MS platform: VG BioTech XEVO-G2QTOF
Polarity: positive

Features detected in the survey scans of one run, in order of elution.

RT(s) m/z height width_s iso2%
385 485.255 1.3e2 8 -
386 407.295 3.6e2 20 -
386 158.957 2.9e2 5 -
386 288.234 2.5e2 8 -
386 533.222 2.3e2 6 -
386 233.191 1.6e2 6 -
386 535.295 5.8e2 2 -
386 215.178 2.5e2 8 -
386 525.264 2.4e2 5 -
386 127.037 2.3e2 8 -
386 409.306 1.9e2 5 -
386 393.318 1.5e2 5 -
387 273.222 4.5e2 3 -
387 680.405 3.4e2 4 -
387 224.166 3.0e2 8 -
387 625.260 2.2e2 10 -
387 175.149 1.6e2 9 -
387 305.253 1.4e2 9 -
388 689.343 1.9e2 6 -
388 130.965 1.8e2 18 -
388 443.321 4.2e2 5 -
388 421.272 2.9e2 5 -
388 610.270 2.4e2 2 -
388 691.381 1.9e2 4 -
389 782.393 3.5e2 5 -
389 231.050 2.7e2 8 -
389 223.168 1.3e2 9 -
389 533.284 1.2e2 6 -
389 177.055 4.2e2 10 -
389 173.130 1.6e2 5 -
389 408.290 1.5e2 7 -
391 143.070 4.5e2 5 -
391 184.986 2.7e2 5 -
391 768.408 2.6e2 6 -
391 789.351 2.5e2 5 -
391 458.307 2.2e2 7 -
391 186.957 1.6e2 6 -
391 109.027 1.6e2 7 -
391 113.102 1.5e2 5 -
391 507.252 1.4e2 6 -
391 139.988 1.3e2 5 -
391 147.118 1.2e2 6 -
391 467.256 1.2e2 12 -
392 265.158 5.8e2 3 -
392 417.240 5.6e2 6 -
392 158.961 5.5e2 9 -
392 171.101 4.6e2 5 -
392 277.219 4.5e2 4 -
392 751.381 3.3e2 5 -
392 487.274 3.2e2 6 -
392 203.181 2.4e2 6 -
392 285.220 2.3e2 5 -
392 284.615 1.4e2 3 -
392 295.229 1.2e2 7 -
392 527.247 4.1e2 6 -
392 959.543 1.5e2 4 -
392 185.156 1.2e2 3 -
393 201.163 4.0e2 17 -
393 417.249 2.5e2 6 -
393 283.171 7.3e2 5 -
393 217.194 3.9e2 4 -
393 534.351 3.1e2 5 -
393 488.298 2.0e2 3 -
393 271.242 2.0e2 7 -
393 177.051 1.5e2 3 -
393 135.119 1.4e2 2 -
393 516.344 1.2e2 3 -
394 489.281 2.4e2 3 -
394 434.241 1.5e2 4 -
394 128.951 1.4e2 11 -
394 161.131 1.3e2 8 -
394 449.241 1.3e2 4 -
394 609.292 1.3e2 2 -
394 283.166 6.0e2 7 -
394 509.237 1.9e2 4 -
394 449.226 1.8e2 3 -
394 593.289 1.3e2 3 -
394 201.168 1.9e2 6 -
394 433.248 1.4e2 4 -
395 433.232 2.8e2 2 -
395 509.227 1.7e2 3 -
395 303.234 1.5e2 2 -
395 184.981 1.4e2 2 -
395 610.281 1.3e2 4 -
395 217.196 5.4e2 2 -
395 457.306 3.0e2 2 -
395 110.020 2.9e2 13 -
395 532.333 2.3e2 1 -
395 153.128 1.8e2 1 -
395 516.331 1.8e2 6 -
395 90.508 1.7e2 4 -
395 201.158 1.6e2 2 -
395 177.060 1.5e2 1 -
395 154.991 1.5e2 2 -
395 195.995 1.5e2 1 -
395 161.135 1.4e2 3 -
395 295.204 1.9e2 1 -
395 121.100 1.4e2 3 -
395 472.269 1.3e2 2 -
395 567.231 1.3e2 2 -
